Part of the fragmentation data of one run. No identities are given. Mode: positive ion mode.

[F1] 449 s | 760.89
strong (>30%): 700.4883
medium (5-30%): 504.4154 575.5331 576.6274 577.6906 699.5669 701.5026 716.6458 717.6072 727.6190 728.7621
weak (<5%): 477.3101 478.3899 479.4146 496.4232 503.3423 505.6803 531.8075 549.6791 553.7482 573.4495 574.5396 614.4882 618.9537 619.7116 620.7949 623.8373 637.2150 672.3986 702.3032 715.9105 718.5457 729.7589 741.7115 742.6863 743.7089

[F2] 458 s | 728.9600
strong (>30%): 669.3857
medium (5-30%): 523.5262 545.4716 546.6117 670.4189
weak (<5%): 524.4741 544.8259 667.7803 684.4687 685.4718

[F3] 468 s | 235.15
strong (>30%): 163.0784 166.9874
medium (5-30%): 98.9323 99.9256 146.8997 151.1002 158.8579 161.0290 175.0696 177.0243 186.0877 187.9815 190.8590 198.1418 203.1675 206.9498 216.2461 217.0647
weak (<5%): 79.0238 84.9313 103.0294 111.9316 121.1365 131.0698 133.1750 137.9798 162.0081 166.1594 173.1647 178.2071 193.1785 199.2186 204.1429 208.1012 218.0649 220.9878

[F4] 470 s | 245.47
strong (>30%): 85.0428 141.0715 171.1516 187.1098 226.2767 227.2615 228.2761
medium (5-30%): 100.0644 112.0682 127.0961 132.0904 134.0643 157.1512 167.1863 172.1379 177.1346 178.1387 184.9834 185.9471 201.1159 213.1539
weak (<5%): 96.9776 104.0317 114.1353 118.0745 155.1595 156.1295 169.0088 174.1849 175.1545 188.0504 198.2120 198.9528 200.0121 203.2243 212.0975

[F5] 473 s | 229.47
strong (>30%): 125.0330
medium (5-30%): 70.0837 111.1197 113.8878 116.0350 127.0724 142.1238 151.1835 155.0238 159.1613 161.1648 168.9629 169.9261 170.9668 182.9323 185.0525 187.2256 196.1565 197.1078 197.9407 202.1464 211.2489
weak (<5%): 69.0247 81.0254 86.1212 100.9989 101.9908 140.1164 143.0607 146.0809 152.9507 155.8008 157.0606 162.1635 173.1929 200.1861

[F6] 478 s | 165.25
strong (>30%): 120.0398
medium (5-30%): 75.0311 92.9668 105.0903 120.9987 147.1234 147.9931
weak (<5%): 58.0801 59.9754 74.0189 93.9529 96.9862 102.0880 135.1205 136.0698 138.0108 149.1081 153.1533 156.1310

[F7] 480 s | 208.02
strong (>30%): 122.9287 137.0515 146.8747 147.9684 163.1027 190.1607 191.1645
medium (5-30%): 90.9700 96.9010 125.0142 129.0663 130.1188 131.1623 140.1423 149.0511 151.1431 161.1993 165.1453 166.1893 174.9703 176.0929
weak (<5%): 62.8901 67.0154 83.0977 87.0282 93.0961 111.0634 113.0277 116.1307 127.0596 134.0944 138.0820 141.1865 145.1008 168.0399 180.0337

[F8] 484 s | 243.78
strong (>30%): 155.0110 175.0159 184.9445 186.0377 199.0725
medium (5-30%): 83.0071 104.1360 106.9663 111.9289 113.0745 141.0316 155.9061 156.9913 165.1816 166.0558 169.0459 172.1730 176.1215 197.0459 208.1791 211.0395 212.2081 225.1634
weak (<5%): 98.9669 101.0477 114.9066 118.0628 125.1044 126.9622 129.0867 142.9551 153.1687 180.1981 200.0791 207.0595 227.2267

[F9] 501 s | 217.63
strong (>30%): 85.0111 146.1456 149.9576 156.9904 159.1067 201.1873
medium (5-30%): 72.0745 81.0211 89.0105 90.8625 105.9096 111.1400 118.0013 128.0208 136.1189 147.1763 148.8173 171.1268 172.0903 182.2125 182.9767 185.0171 188.2334 189.9357 199.1720
weak (<5%): 75.0524 86.0802 87.9929 100.9229 139.9541 143.1651 145.0322 173.1292 175.0845 186.2037 206.1989

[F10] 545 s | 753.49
strong (>30%): 693.4667 694.4988 695.4689
medium (5-30%): 569.4931 570.5725 571.6057
weak (<5%): 547.6879 549.7434 709.9410

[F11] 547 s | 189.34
strong (>30%): 171.1257
medium (5-30%): 72.0744 100.0947 117.0474 144.0518 170.1491 172.0706
weak (<5%): 118.1360 130.0993

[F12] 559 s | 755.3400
strong (>30%): 695.4387 696.4578
medium (5-30%): 571.5422 572.5200
weak (<5%): 549.5828 550.4706

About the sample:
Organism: Mus musculus
Acquired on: LTQ FT
Study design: Mouse embryo tissue sections at embryonic day 12.5 or 15.5 were analysed by nanoDESI mass spectrometry with data-dependent MS/MS. Different embryonic regions (spinal cord, motor pool, limb, abdomen, trunk) and solvents were sampled, covering phospholipids and small metabolites.
Material: motor pool tissue section
Time: embryonic day 12.5
Project: mouse embryo tissue section nanoDESI data dependent collection
